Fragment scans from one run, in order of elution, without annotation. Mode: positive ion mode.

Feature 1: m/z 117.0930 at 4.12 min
{"ions": [[89.0618, 41], [100.0837, 51], [117.0917, 100]]}

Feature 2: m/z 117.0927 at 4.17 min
{"ions": [[90.0512, 100]]}

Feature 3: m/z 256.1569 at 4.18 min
{"ions": [[83.9392, 1], [84.8963, 1], [105.0353, 23], [106.0391, 2], [109.1185, 1], [117.0925, 19], [118.0935, 2], [123.0469, 1], [146.1060, 1], [147.9088, 2], [159.8763, 2], [160.9932, 2], [163.0776, 100], [164.0793, 11], [165.0832, 1], [196.1815, 1], [209.0687, 1], [221.1196, 2], [237.1186, 1], [237.1519, 3], [237.1871, 2], [238.1489, 1], [239.1294, 27], [239.1725, 2], [240.1355, 6], [240.1715, 2], [247.1461, 1], [249.0937, 1]]}

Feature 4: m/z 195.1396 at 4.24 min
{"ions": [[85.0648, 48], [95.1000, 60], [97.0661, 93], [99.0824, 98], [101.0605, 54], [105.0356, 53], [105.0519, 50], [109.1024, 100], [109.9673, 46], [111.1168, 48], [117.0700, 52], [121.0675, 46], [133.1081, 54], [135.0473, 50], [136.0749, 48], [137.0622, 52], [143.1084, 48], [146.1420, 51], [149.1331, 77], [152.0815, 45], [153.0593, 46], [154.0687, 53], [155.1050, 98], [159.1168, 78], [177.1291, 75], [178.0660, 50], [184.0816, 47], [195.1401, 76]]}

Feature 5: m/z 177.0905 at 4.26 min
{"ions": [[95.0904, 10], [98.9533, 5], [117.9082, 2], [119.0516, 12], [119.1201, 4], [123.0418, 10], [125.0996, 16], [128.9838, 10], [129.0764, 10], [133.1024, 12], [133.1230, 14], [142.0972, 7], [147.0470, 10], [153.0686, 14], [159.1082, 11], [160.0825, 12], [160.1077, 9], [161.0725, 8], [177.0878, 100]]}

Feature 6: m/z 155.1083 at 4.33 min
{"ions": [[81.0326, 4], [81.0720, 5], [84.0193, 5], [84.0466, 4], [85.0300, 5], [91.0551, 16], [93.0710, 9], [95.0515, 7], [95.0879, 10], [96.0542, 7], [99.0480, 8], [99.0793, 6], [107.0858, 4], [108.0878, 4], [109.1030, 100], [110.1064, 21], [110.8738, 4], [113.0634, 4], [119.0896, 5], [126.0990, 3], [132.8776, 3], [137.0989, 38], [138.1044, 4], [138.8740, 4], [138.9021, 3], [139.1107, 3], [151.9760, 3], [155.1089, 48]]}

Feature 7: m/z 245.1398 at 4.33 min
{"ions": [[86.0983, 11], [99.0453, 11], [101.0604, 11], [105.0334, 14], [109.1059, 11], [121.0696, 13], [125.0982, 20], [127.0808, 11], [145.1080, 11], [150.1047, 10], [153.0925, 11], [158.0742, 13], [167.1121, 10], [167.1476, 10], [171.1142, 10], [173.1557, 12], [174.1328, 14], [189.1125, 23], [190.1218, 11], [200.0930, 12], [209.1518, 19], [210.0884, 13], [211.1335, 13], [214.0822, 14], [215.0255, 10], [227.1316, 11], [243.1372, 11], [245.1400, 100]]}

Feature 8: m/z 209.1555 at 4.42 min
{"ions": [[83.0855, 4], [95.0503, 17], [95.0883, 4], [99.0465, 4], [101.0605, 3], [104.1411, 4], [105.0347, 38], [109.1027, 6], [111.0456, 3], [118.0032, 4], [119.0887, 5], [119.1114, 3], [123.0463, 4], [130.0607, 3], [135.1236, 5], [138.0661, 3], [147.1204, 4], [149.0615, 100], [151.1126, 20], [163.1154, 7], [165.1304, 4], [167.1380, 4], [173.1370, 7], [175.1108, 11], [175.1523, 3], [186.0693, 3], [191.1133, 4], [209.1549, 14]]}

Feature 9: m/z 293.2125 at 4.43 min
{"ions": [[87.0416, 15], [95.0872, 21], [99.0859, 15], [101.0645, 14], [119.0897, 14], [125.0578, 22], [135.1244, 19], [137.0941, 19], [141.0920, 13], [150.1024, 14], [151.1134, 33], [153.0914, 24], [183.0983, 13], [188.1085, 13], [209.1226, 21], [235.1281, 13], [237.2105, 14], [250.1616, 13], [253.1226, 14], [272.1127, 14], [274.1511, 16], [275.1652, 21], [275.2059, 15], [277.2141, 50], [280.0760, 15], [284.1359, 13], [285.1218, 15], [293.2151, 100]]}

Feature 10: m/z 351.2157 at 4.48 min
{"ions": [[93.0716, 7], [109.0686, 13], [111.0819, 11], [137.1343, 8], [139.1436, 8], [141.0611, 7], [147.1241, 8], [151.0780, 8], [154.0933, 9], [158.0842, 8], [167.1104, 12], [168.1376, 8], [181.0545, 11], [184.0842, 8], [195.0831, 8], [221.0870, 8], [236.1674, 8], [265.1404, 8], [273.1791, 8], [297.1721, 8], [315.2132, 14], [317.2099, 10], [329.1735, 8], [334.3064, 13], [336.2146, 8], [339.7155, 8], [349.2030, 38], [351.2144, 100]]}

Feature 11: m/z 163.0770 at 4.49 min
{"ions": [[82.9025, 4], [93.0716, 4], [100.9925, 3], [103.0949, 5], [105.0350, 68], [106.0402, 5], [121.1047, 5], [127.0316, 4], [137.0957, 3], [143.9920, 3], [150.1071, 2], [151.0682, 5], [163.0764, 100]]}

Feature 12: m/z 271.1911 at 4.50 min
{"ions": [[76.0771, 47], [83.0872, 45], [85.0648, 47], [86.8840, 47], [95.0856, 52], [97.0677, 45], [98.1029, 47], [105.0783, 45], [109.1012, 91], [112.1206, 46], [117.0936, 72], [147.1217, 43], [149.0601, 90], [149.0836, 44], [149.1297, 47], [151.1342, 43], [160.0623, 63], [183.1038, 45], [193.1053, 47], [195.0804, 45], [195.1192, 61], [217.1177, 52], [217.1646, 58], [219.1376, 76], [228.0874, 44], [235.0080, 58], [237.1847, 83], [253.1793, 100]]}

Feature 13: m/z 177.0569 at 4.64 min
{"ions": [[81.0327, 2], [91.0538, 3], [93.0698, 3], [101.0606, 2], [105.0357, 2], [111.9672, 2], [121.0313, 5], [121.1114, 4], [130.0154, 4], [131.0897, 2], [135.9568, 3], [136.0681, 1], [141.0923, 5], [147.0929, 2], [149.0253, 100], [149.1008, 1], [150.0287, 12], [150.9097, 2], [151.0357, 4], [151.0611, 1], [151.9787, 2], [159.1139, 3], [162.1340, 3], [167.0410, 2], [174.2223, 3], [177.0566, 21]]}

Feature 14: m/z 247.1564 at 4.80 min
{"ions": [[89.0250, 100], [90.0079, 2], [90.0282, 4], [91.0272, 2], [91.0633, 2], [91.8751, 2], [99.0095, 7], [107.0367, 3], [115.0778, 2], [117.0204, 15], [135.0296, 14], [145.0885, 37], [146.0918, 5], [155.0715, 4], [163.9947, 2], [173.0825, 52], [173.1176, 3], [174.0881, 4], [187.0659, 2], [191.0938, 12], [192.0472, 2], [192.0975, 4], [192.1240, 2], [198.0293, 2], [201.1519, 6], [225.1165, 2], [228.1024, 2], [247.1565, 13]]}

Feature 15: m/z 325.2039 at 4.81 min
{"ions": [[88.1170, 36], [99.0820, 56], [111.0813, 31], [123.0773, 33], [125.0974, 37], [127.1108, 29], [137.1003, 30], [145.1027, 33], [149.0644, 28], [155.1120, 46], [164.1115, 51], [165.0904, 40], [177.0943, 36], [179.1128, 40], [191.1416, 29], [207.1026, 31], [226.1317, 35], [251.1973, 40], [252.0960, 34], [259.0810, 31], [282.1726, 28], [288.2122, 30], [289.1822, 100], [291.1957, 69], [307.1902, 51], [309.2044, 45], [323.1873, 30], [325.2014, 56]]}

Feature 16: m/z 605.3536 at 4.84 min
{"ions": [[107.0874, 28], [125.0989, 32], [139.0781, 25], [157.0873, 28], [183.1152, 24], [191.1066, 36], [209.0890, 26], [213.1135, 28], [221.1257, 27], [227.1303, 100], [245.1404, 41], [349.2376, 25], [365.1348, 69], [369.2328, 34], [401.2117, 45], [415.2290, 26], [417.2467, 24], [527.2415, 35], [528.2585, 25], [549.2294, 25], [551.3224, 29], [569.3332, 41], [585.3232, 41], [587.3438, 48], [602.3401, 28], [603.2495, 26], [603.3278, 52], [603.3551, 47]]}

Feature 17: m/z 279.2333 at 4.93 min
{"ions": [[81.0667, 19], [91.0567, 22], [95.0477, 21], [95.0866, 37], [105.0348, 28], [119.0925, 19], [121.1009, 24], [123.1180, 19], [125.0877, 21], [127.1096, 40], [135.1183, 37], [139.0733, 19], [145.1081, 19], [153.0932, 20], [153.1374, 22], [155.1092, 19], [165.1228, 24], [173.1311, 30], [175.0891, 21], [195.1360, 36], [224.9850, 21], [225.1669, 21], [226.0955, 23], [237.1502, 28], [243.2118, 28], [261.2245, 23], [262.2296, 25], [279.2339, 100]]}

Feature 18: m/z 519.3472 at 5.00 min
{"ions": [[99.0458, 47], [107.0898, 71], [109.1016, 36], [125.0960, 37], [143.1108, 31], [172.1090, 27], [183.1026, 37], [213.1141, 35], [261.1120, 35], [269.1375, 28], [281.1733, 30], [303.2209, 31], [326.1306, 29], [327.1832, 35], [340.1602, 33], [359.2448, 61], [365.1769, 28], [464.2763, 30], [481.2750, 31], [481.3108, 28], [483.3002, 34], [484.2933, 31], [485.3260, 45], [503.2798, 38], [503.3177, 28], [516.3043, 38], [516.3597, 29], [517.3124, 100]]}

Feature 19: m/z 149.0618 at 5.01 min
{"ions": [[76.0704, 4], [86.9379, 4], [93.0699, 4], [105.0355, 23], [107.0911, 5], [111.0478, 4], [116.9713, 3], [149.0610, 100]]}

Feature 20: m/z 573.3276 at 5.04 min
{"ions": [[123.0811, 37], [125.1003, 24], [143.1107, 10], [165.1311, 10], [169.0859, 11], [171.1030, 18], [187.0965, 13], [189.1102, 19], [227.1290, 66], [228.1335, 10], [243.1233, 21], [245.1407, 23], [261.1117, 21], [335.2164, 9], [337.1041, 28], [337.2268, 10], [369.2270, 30], [385.2228, 41], [387.2393, 20], [389.2415, 10], [413.2203, 45], [414.2226, 9], [555.3195, 100], [556.3208, 26], [557.3013, 9], [557.3415, 14], [571.3196, 15], [573.3235, 17]]}

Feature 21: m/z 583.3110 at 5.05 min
{"ions": [[95.0516, 28], [97.0668, 27], [107.0860, 32], [175.1022, 24], [176.1269, 25], [187.1500, 21], [227.1317, 60], [228.1266, 20], [245.1411, 32], [253.1408, 33], [259.1478, 20], [265.1082, 22], [267.1626, 38], [270.1029, 20], [275.1649, 24], [297.2384, 20], [337.1064, 80], [338.1129, 32], [378.2344, 20], [397.2196, 31], [409.2170, 22], [415.2337, 35], [549.3278, 25], [567.3207, 22], [580.3525, 22], [581.3123, 72], [581.3574, 48], [583.3109, 100]]}

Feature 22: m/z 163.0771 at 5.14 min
{"ions": [[80.0585, 14], [95.9043, 2], [105.0336, 100], [105.1313, 3], [106.0444, 10], [144.0015, 10], [144.0278, 11], [146.1636, 1], [163.0772, 89]]}

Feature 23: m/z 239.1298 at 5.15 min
{"ions": [[81.0739, 2], [95.0497, 4], [97.0642, 2], [105.0351, 22], [105.0703, 2], [106.0370, 3], [117.0572, 2], [117.0914, 13], [118.1026, 4], [121.1033, 2], [123.0452, 4], [133.0862, 2], [145.1034, 2], [163.0252, 3], [163.0774, 100], [163.1520, 2], [163.1744, 2], [164.0805, 16], [165.0827, 4], [167.1098, 4], [179.1110, 3], [180.1384, 2], [195.0806, 3], [206.1160, 2], [223.1331, 5], [223.1750, 3], [230.1186, 2], [239.1277, 5]]}

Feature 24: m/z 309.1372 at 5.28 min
{"ions": [[81.0519, 34], [85.0456, 35], [96.0403, 22], [99.0595, 21], [121.0402, 24], [121.0737, 23], [123.0562, 30], [127.0836, 28], [133.0402, 21], [133.0712, 30], [135.0907, 23], [137.0654, 26], [145.0716, 23], [153.0635, 25], [168.1089, 23], [193.0828, 22], [207.0941, 33], [213.0406, 23], [229.0215, 24], [237.0956, 21], [273.1255, 30], [280.1057, 24], [290.1222, 32], [291.1319, 100], [292.1364, 28], [293.1445, 54], [293.1749, 32], [307.1130, 31]]}

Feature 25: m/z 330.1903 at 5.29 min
{"ions": [[96.0267, 9], [96.0676, 10], [99.0595, 13], [105.0109, 22], [107.0647, 14], [111.0568, 14], [113.0739, 12], [125.0699, 10], [129.0675, 10], [139.0809, 25], [148.0277, 12], [149.0272, 100], [150.0313, 9], [155.0428, 9], [159.0813, 18], [171.0635, 16], [179.1053, 15], [195.0921, 21], [247.1515, 12], [249.1725, 10], [258.0424, 9], [265.1583, 10], [277.1535, 37], [279.1692, 19], [295.1645, 82], [311.1533, 15], [313.1186, 12], [313.1660, 14]]}

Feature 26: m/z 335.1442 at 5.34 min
{"ions": [[77.8823, 7], [93.0472, 10], [95.0689, 7], [109.0420, 7], [111.0620, 7], [125.0069, 8], [149.0283, 11], [150.0302, 19], [193.0459, 7], [195.0587, 7], [197.0681, 11], [222.0349, 7], [249.0501, 8], [252.9991, 7], [262.1796, 8], [266.1336, 7], [274.1074, 7], [276.1547, 7], [282.0853, 7], [282.1354, 7], [282.1788, 7], [301.0272, 7], [317.1666, 8], [319.1580, 9], [325.0735, 7], [325.1595, 7], [333.0125, 8], [335.1440, 100]]}

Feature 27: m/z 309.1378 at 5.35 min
{"ions": [[99.0573, 14], [123.0251, 11], [125.0751, 12], [127.0442, 10], [145.0703, 11], [151.0430, 18], [151.0807, 16], [167.1054, 11], [171.0777, 15], [172.0802, 11], [175.0717, 24], [177.0520, 28], [179.0698, 14], [189.1033, 10], [191.0692, 13], [191.0956, 11], [193.0813, 40], [207.0912, 24], [222.0787, 10], [228.1352, 12], [245.1378, 30], [248.1444, 11], [273.1225, 22], [275.1426, 17], [291.1305, 100], [292.1331, 18], [293.1434, 27], [309.1415, 15]]}

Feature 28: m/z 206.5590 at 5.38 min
{"ions": [[105.0365, 100], [105.0481, 42], [106.0384, 26], [107.0869, 41], [109.0688, 21], [111.0478, 39], [119.0963, 36], [123.0883, 61], [131.0556, 32], [131.1057, 35], [141.0921, 46], [148.1218, 41], [149.1032, 50], [150.1282, 41], [175.1077, 34], [179.0038, 26], [182.9723, 32], [189.1236, 41], [195.0474, 52], [197.0134, 46]]}

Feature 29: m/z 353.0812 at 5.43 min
{"ions": [[94.0042, 16], [99.0484, 14], [105.0353, 14], [111.0813, 15], [135.0832, 15], [136.0844, 19], [141.0898, 26], [153.1303, 17], [170.1092, 17], [173.1195, 14], [181.0896, 13], [187.1122, 14], [189.1325, 14], [191.1416, 17], [209.1149, 14], [252.1434, 15], [275.1687, 14], [279.2329, 27], [316.2267, 19], [317.1747, 14], [334.2349, 15], [335.2163, 15], [336.2222, 16], [336.2416, 16], [337.2283, 19], [337.2740, 14], [351.2266, 22], [353.0803, 100]]}

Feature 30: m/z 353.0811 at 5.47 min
{"ions": [[97.0682, 18], [109.1032, 19], [123.0862, 22], [127.1125, 24], [137.0648, 18], [149.1349, 17], [155.1454, 17], [165.1295, 31], [171.1063, 18], [173.1170, 18], [178.1565, 18], [193.1256, 32], [196.0760, 17], [204.1205, 27], [222.1558, 19], [227.2032, 17], [268.3193, 19], [271.1531, 17], [289.1744, 19], [310.2110, 21], [315.1955, 18], [317.2386, 20], [319.2311, 28], [333.2498, 19], [335.2249, 43], [337.2452, 19], [351.2301, 21], [353.0800, 100]]}

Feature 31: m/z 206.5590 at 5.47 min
{"ions": [[93.0718, 9], [95.0518, 9], [105.0351, 100], [106.0368, 10], [107.0891, 9], [109.0709, 6], [111.0961, 10], [131.0876, 9], [134.9714, 9], [149.1003, 11], [153.0934, 6], [160.9910, 21], [161.9913, 9], [162.0582, 12], [164.1424, 8], [179.0000, 14], [180.0106, 6], [182.9778, 4], [194.9781, 12], [195.0484, 30], [197.0163, 13], [198.0070, 8], [204.0579, 9], [204.9762, 10]]}

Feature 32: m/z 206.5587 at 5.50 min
{"ions": [[95.0479, 8], [99.0504, 9], [105.0353, 100], [106.0343, 12], [107.1014, 4], [109.1020, 8], [142.1093, 8], [145.1060, 6], [149.0696, 12], [149.0984, 8], [155.0303, 14], [160.9936, 16], [163.1887, 8], [165.0222, 11], [165.1703, 7], [169.0738, 7], [179.0084, 19], [182.9993, 8], [185.2299, 9], [188.1142, 12], [188.1442, 10], [191.0400, 10], [195.0510, 48], [197.0149, 24], [202.0186, 8], [204.0580, 16]]}

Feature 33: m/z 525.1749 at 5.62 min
{"ions": [[106.0544, 16], [149.0615, 12], [149.0967, 10], [151.1131, 10], [155.1066, 10], [163.1108, 10], [175.1520, 12], [182.1232, 13], [187.1559, 13], [189.1268, 12], [217.1575, 11], [227.1295, 15], [262.9948, 15], [267.1577, 20], [293.1411, 12], [305.1010, 12], [337.1043, 10], [361.2764, 11], [465.2884, 12], [488.3545, 12], [505.3550, 10], [507.3590, 21], [509.3066, 10], [522.3101, 11], [523.2631, 21], [523.3344, 13], [523.3546, 14], [525.1755, 100]]}

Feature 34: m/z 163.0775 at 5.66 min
{"ions": [[93.8616, 8], [105.0343, 64], [105.0989, 4], [106.0395, 13], [107.0911, 15], [115.9566, 8], [122.0715, 7], [150.1025, 14], [163.0764, 100]]}

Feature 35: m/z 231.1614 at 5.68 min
{"ions": [[80.8826, 4], [86.0745, 4], [97.9909, 4], [99.0049, 5], [100.0222, 4], [100.0441, 6], [101.0255, 100], [102.0281, 5], [103.0326, 5], [119.0313, 4], [149.0596, 3], [151.0784, 4], [156.8598, 6], [157.0879, 43], [158.0907, 9], [159.1185, 4], [167.0406, 3], [167.8560, 4], [173.0830, 5], [174.0834, 3], [175.0973, 6], [179.0013, 4], [192.0663, 4], [194.1075, 4], [207.1020, 7], [209.1036, 4], [215.1573, 4], [231.1631, 7]]}

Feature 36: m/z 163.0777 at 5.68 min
{"ions": [[82.8701, 4], [98.1011, 11], [105.0359, 54], [105.1356, 5], [119.0509, 12], [120.0550, 9], [125.9855, 9], [135.0522, 7], [145.1132, 14], [146.0943, 8], [148.9553, 12], [163.0775, 100]]}

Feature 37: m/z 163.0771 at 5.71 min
{"ions": [[91.0576, 10], [97.1014, 11], [105.0355, 38], [106.0380, 10], [113.0784, 8], [115.0400, 8], [119.0512, 9], [125.0344, 7], [125.9943, 10], [139.0172, 7], [163.0771, 100]]}

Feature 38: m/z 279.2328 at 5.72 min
{"ions": [[84.0869, 31], [91.0557, 53], [95.0013, 34], [107.0869, 41], [109.1061, 48], [121.1032, 33], [132.0954, 32], [137.0973, 35], [141.1275, 35], [147.1183, 34], [149.0951, 31], [151.1481, 31], [160.9919, 41], [164.1550, 31], [167.0430, 33], [183.1310, 35], [187.1583, 35], [192.0909, 35], [195.1001, 40], [197.0123, 35], [203.0907, 40], [220.2457, 37], [233.2260, 32], [243.2126, 51], [261.1102, 36], [261.2341, 43], [267.1449, 34], [279.2336, 100]]}

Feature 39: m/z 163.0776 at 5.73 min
{"ions": [[89.9740, 7], [91.0558, 5], [98.1267, 4], [105.0347, 26], [105.0561, 4], [106.0365, 5], [117.0724, 4], [118.1028, 5], [119.0498, 19], [140.9812, 4], [145.1036, 4], [157.0192, 5], [160.0803, 6], [163.0784, 100]]}

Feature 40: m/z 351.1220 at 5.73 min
{"ions": [[91.0558, 6], [92.0620, 6], [95.0498, 6], [99.0821, 6], [125.1124, 7], [129.0089, 6], [135.1215, 6], [149.0572, 6], [157.0964, 6], [164.1501, 8], [175.1473, 7], [195.1197, 6], [196.1317, 6], [199.1358, 6], [207.1249, 6], [212.1529, 6], [217.2003, 6], [234.0740, 6], [257.0693, 6], [332.2203, 8], [333.2062, 6], [335.2139, 6], [335.2798, 10], [335.3413, 7], [349.1968, 6], [349.2313, 8], [349.2683, 6], [351.1219, 100]]}

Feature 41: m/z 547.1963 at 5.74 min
{"ions": [[107.0856, 5], [111.0500, 4], [125.0991, 7], [125.1302, 4], [149.0602, 5], [151.0778, 4], [165.1014, 4], [167.1074, 6], [213.1617, 4], [227.1294, 5], [233.0817, 18], [235.1762, 4], [245.1403, 4], [255.2344, 10], [264.2129, 4], [295.1510, 5], [337.1064, 100], [338.1092, 14], [339.1135, 4], [399.1215, 4], [407.2975, 4], [511.3260, 9], [512.3351, 4], [530.3418, 5], [544.3336, 4], [545.2795, 6], [545.3091, 8], [545.3542, 10]]}

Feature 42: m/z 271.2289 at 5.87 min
{"ions": [[93.0722, 10], [95.0873, 20], [97.1024, 9], [109.1017, 14], [121.1004, 17], [123.0925, 9], [125.1325, 10], [133.1050, 16], [135.1227, 10], [137.1352, 11], [149.0599, 15], [149.0792, 9], [153.1345, 9], [161.1447, 12], [165.1654, 9], [179.1450, 9], [181.1621, 9], [183.1340, 15], [203.0826, 10], [207.2150, 12], [217.1964, 24], [218.1984, 17], [235.1764, 9], [235.2064, 26], [247.9944, 11], [253.2189, 14], [262.9254, 9], [271.2290, 100]]}

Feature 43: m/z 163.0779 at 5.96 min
{"ions": [[77.9192, 1], [84.9605, 1], [88.9493, 1], [91.0690, 1], [105.0351, 42], [106.0382, 2], [106.0537, 1], [109.8424, 1], [118.0768, 1], [120.0114, 1], [125.9899, 1], [126.9310, 1], [135.9244, 1], [141.8179, 1], [145.1155, 1], [148.8824, 1], [151.0612, 1], [157.1062, 1], [163.0777, 100]]}

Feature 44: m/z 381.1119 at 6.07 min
{"ions": [[81.0703, 7], [97.1014, 11], [107.0520, 7], [107.0911, 8], [120.0876, 7], [133.0888, 8], [141.1299, 7], [163.1150, 8], [165.0936, 7], [175.0177, 19], [193.1614, 8], [195.1473, 8], [238.0779, 6], [249.0877, 8], [255.2239, 7], [266.2166, 7], [304.2493, 7], [321.1735, 9], [347.2833, 8], [352.0598, 9], [361.2755, 8], [362.2099, 8], [368.2272, 9], [369.2388, 7], [379.1594, 7], [379.1963, 7], [379.3414, 8], [381.1103, 100]]}

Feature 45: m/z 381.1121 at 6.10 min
{"ions": [[95.0847, 8], [99.0445, 12], [123.0840, 9], [125.1035, 9], [137.1021, 7], [147.1172, 8], [149.1300, 7], [154.1282, 7], [185.1272, 8], [191.1472, 8], [209.1611, 8], [211.1408, 8], [217.1622, 9], [219.1469, 9], [221.1998, 7], [237.1557, 8], [239.0667, 7], [250.1777, 9], [271.1512, 7], [280.1628, 9], [280.2693, 8], [311.2097, 8], [321.2449, 7], [333.1534, 8], [342.2565, 12], [362.2703, 8], [365.2721, 10], [381.1120, 100]]}

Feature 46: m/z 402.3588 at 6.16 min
{"ions": [[91.0651, 2], [93.0697, 2], [97.1032, 2], [105.0349, 20], [106.0361, 2], [115.1124, 2], [125.0965, 2], [125.1365, 2], [134.0442, 2], [141.0942, 2], [163.0770, 77], [164.0810, 12], [167.0736, 2], [169.1199, 2], [173.1165, 2], [177.1149, 2], [177.1334, 2], [215.1364, 2], [221.1178, 3], [283.2650, 100], [284.2668, 18], [285.2717, 8], [297.3040, 2], [343.1554, 3], [344.1573, 2], [383.2908, 2], [400.2972, 2], [402.3602, 77]]}

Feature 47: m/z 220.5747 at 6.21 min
{"ions": [[91.0539, 23], [105.0348, 100], [106.1367, 8], [109.1062, 25], [110.9515, 30], [123.1148, 12], [160.9882, 31], [163.0771, 61], [164.0736, 30], [179.0004, 50], [181.1859, 9], [182.9723, 26], [185.0784, 42], [197.0161, 96], [209.0669, 99], [210.0963, 35], [215.0226, 35], [217.0742, 25], [218.0674, 40]]}

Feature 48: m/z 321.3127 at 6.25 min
{"ions": [[89.0834, 12], [97.1226, 14], [109.1270, 12], [111.1445, 12], [115.1018, 11], [123.1476, 11], [135.1467, 12], [137.1673, 10], [139.1793, 20], [149.0901, 14], [149.1678, 11], [151.1324, 17], [153.1838, 11], [161.1689, 11], [173.1264, 11], [175.1859, 18], [179.1844, 10], [194.1227, 11], [211.1787, 12], [222.2464, 17], [225.2363, 10], [245.2795, 14], [263.2986, 33], [281.3098, 17], [285.2389, 11], [310.2235, 12], [319.2878, 12], [321.3141, 100]]}

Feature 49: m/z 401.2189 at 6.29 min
{"ions": [[97.0295, 3], [113.0248, 4], [123.0086, 19], [141.0201, 39], [159.0301, 29], [160.0309, 3], [163.0782, 15], [169.0156, 51], [170.0179, 7], [183.1727, 4], [187.0257, 79], [188.0284, 9], [197.0082, 13], [197.0836, 4], [201.1882, 6], [215.0209, 100], [216.0248, 8], [225.0773, 13], [243.0883, 31], [244.0944, 3], [271.0835, 74], [272.0842, 19], [283.2644, 5], [299.1495, 35], [300.1523, 5], [327.1443, 9], [345.1577, 4], [401.2210, 7]]}

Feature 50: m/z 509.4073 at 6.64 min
{"ions": [[85.1021, 14], [89.0613, 35], [97.1030, 5], [99.1185, 6], [100.1217, 4], [111.1177, 4], [113.1365, 14], [117.0931, 7], [125.1343, 4], [127.1497, 6], [133.0879, 81], [134.0892, 5], [177.1145, 44], [178.1163, 6], [221.1388, 19], [227.2370, 5], [239.1535, 5], [265.1690, 7], [271.2646, 12], [283.1764, 6], [315.2907, 12], [316.2951, 5], [327.2043, 50], [328.2076, 6], [465.3799, 7], [507.3438, 4], [507.3553, 5], [509.4075, 100]]}

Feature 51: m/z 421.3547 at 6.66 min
{"ions": [[84.0087, 2], [85.1035, 11], [89.0613, 31], [95.0868, 4], [99.1184, 4], [113.1334, 11], [117.0930, 4], [125.1367, 3], [127.1505, 8], [133.0881, 50], [134.0905, 4], [151.0965, 4], [177.1141, 19], [178.1168, 2], [183.2137, 3], [195.1250, 7], [221.1395, 6], [227.2360, 3], [239.1519, 62], [240.1527, 12], [271.2632, 10], [272.2686, 3], [315.2899, 5], [316.2940, 3], [333.1836, 3], [377.3284, 2], [419.2767, 2], [421.3550, 100]]}

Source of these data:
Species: Homo sapiens
MS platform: maXis
Preparation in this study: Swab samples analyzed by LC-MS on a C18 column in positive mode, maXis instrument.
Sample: material: skin swab, chest; method: C18 column, positive mode, maXis
Study: Surferbiome London
